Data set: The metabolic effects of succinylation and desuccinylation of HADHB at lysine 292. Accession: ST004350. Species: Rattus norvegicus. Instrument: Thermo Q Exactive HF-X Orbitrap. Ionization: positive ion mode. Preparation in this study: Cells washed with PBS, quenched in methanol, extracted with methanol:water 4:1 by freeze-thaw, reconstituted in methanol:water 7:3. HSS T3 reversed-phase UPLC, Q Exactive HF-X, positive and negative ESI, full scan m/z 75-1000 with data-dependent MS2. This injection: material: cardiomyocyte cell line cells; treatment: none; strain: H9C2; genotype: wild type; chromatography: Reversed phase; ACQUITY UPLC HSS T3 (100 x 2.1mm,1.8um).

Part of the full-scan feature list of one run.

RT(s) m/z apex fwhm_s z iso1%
171 431.7452 1.3e6 8 - -
171 689.1038 1.2e6 5 - -
172 610.1861 2.4e6 26 - -
172 302.4732 1.8e6 5 3 68
172 393.9747 1.5e6 6 - -
172 728.8974 1.4e6 10 - -
172 496.2651 1.3e6 5 - -
172 396.9674 1.2e6 3 - -
172 707.3633 1.1e6 6 - -
172 355.9020 9.9e5 3 - -
173 201.1097 2.3e6 6 - -
173 247.0746 1.9e6 7 - -
173 616.0696 1.7e6 5 - -
173 695.3603 1.5e6 6 - -
173 457.5633 1.3e6 4 - -
173 701.7821 1.2e6 9 - -
173 406.1653 1.1e7 12 1 20
173 190.0900 4.6e6 5 - -
173 566.9724 3.4e6 7 3 110
173 417.7396 3.4e6 5 - -
173 694.7925 2.9e6 7 - -
173 417.4915 2.7e6 5 - -
173 140.0734 2.6e6 5 - -
173 777.7400 2.5e6 5 3 103
173 439.9876 2.1e6 5 - -
173 151.0051 1.9e6 81 - -
173 138.0662 1.9e6 5 - -
173 440.2407 1.6e6 5 - -
173 488.3086 1.5e6 5 - -
173 707.6462 1.4e6 8 - -
173 404.2321 1.2e6 7 - -
173 179.1278 1.2e6 4 - -
173 160.1332 1.1e6 5 - -
174 425.4840 7.0e6 5 2 52
174 425.7348 6.1e6 5 2 35
174 245.1862 4.9e6 5 - -
174 431.6278 3.4e6 5 - -
174 393.7242 2.1e6 7 - -
174 223.0946 1.5e6 9 - -
174 624.1843 1.4e6 5 - -
174 714.0756 1.3e6 7 - -
174 478.2381 1.3e6 5 - -
174 210.0098 9.3e5 5 - -
175 431.0266 1.0e7 5 - -
175 431.4257 7.0e6 5 - -
175 431.2276 6.2e6 5 - -
175 336.2255 3.4e6 6 2 41
175 312.1639 3.3e6 6 - -
175 393.4751 3.3e6 6 - -
175 538.5304 3.2e6 5 2 59
175 297.1589 3.1e6 6 - -
175 415.2673 3.0e6 5 - -
175 539.2835 1.0e6 5 - -
176 754.1578 5.7e6 6 - -
176 386.2339 5.4e6 5 2 35
176 245.1368 5.1e6 7 - -
176 354.1454 4.2e6 5 1 30
176 470.2993 3.6e6 6 - -
176 538.7791 3.3e6 5 - -
176 183.1020 2.3e6 11 - -
176 97.9918 2.2e6 218 - -
176 223.1538 1.8e6 7 - -
176 261.1299 1.8e6 7 - -
176 461.2258 9.3e5 5 - -
176 754.4134 4.1e6 7 - -
176 753.9015 2.8e6 6 1 64
176 180.0656 2.1e6 10 - -
176 549.9590 1.4e6 4 - -
176 407.7436 1.1e6 4 - -
177 754.6571 2.1e6 9 - -
177 435.2499 1.8e6 8 - -
177 713.7889 1.6e6 5 - -
177 138.0914 1.2e6 7 - -
177 393.5292 9.6e5 4 3 96
177 125.0599 8.9e5 40 - -
178 435.4992 1.8e6 8 - -
178 259.1140 1.5e6 13 - -
178 105.0338 1.5e6 8 - -
179 618.0766 1.1e7 10 - -
179 420.9939 7.9e6 6 2 42
179 421.2441 6.4e6 6 - -
179 560.9922 3.1e6 5 3 111
179 285.1573 2.7e6 5 3 43
179 611.3204 1.8e6 6 2 68
179 433.5507 1.5e6 4 - -
179 774.1454 1.5e6 5 - -
179 406.7473 1.4e6 3 - -
179 931.1478 1.2e6 5 3 121
179 421.7453 1.1e6 5 - -
179 465.2519 1.0e6 4 - -
179 302.1458 1.0e6 16 - -
179 617.8221 8.0e6 11 2 59
179 706.0833 3.7e6 9 - -
179 271.0771 2.3e6 5 - -
179 706.5161 1.9e6 10 - -
180 617.9467 9.7e6 13 - -
180 549.3991 7.5e6 9 - -
180 549.2882 5.4e6 11 3 94
180 404.5852 4.8e6 5 3 68
180 705.9419 3.5e6 8 - -
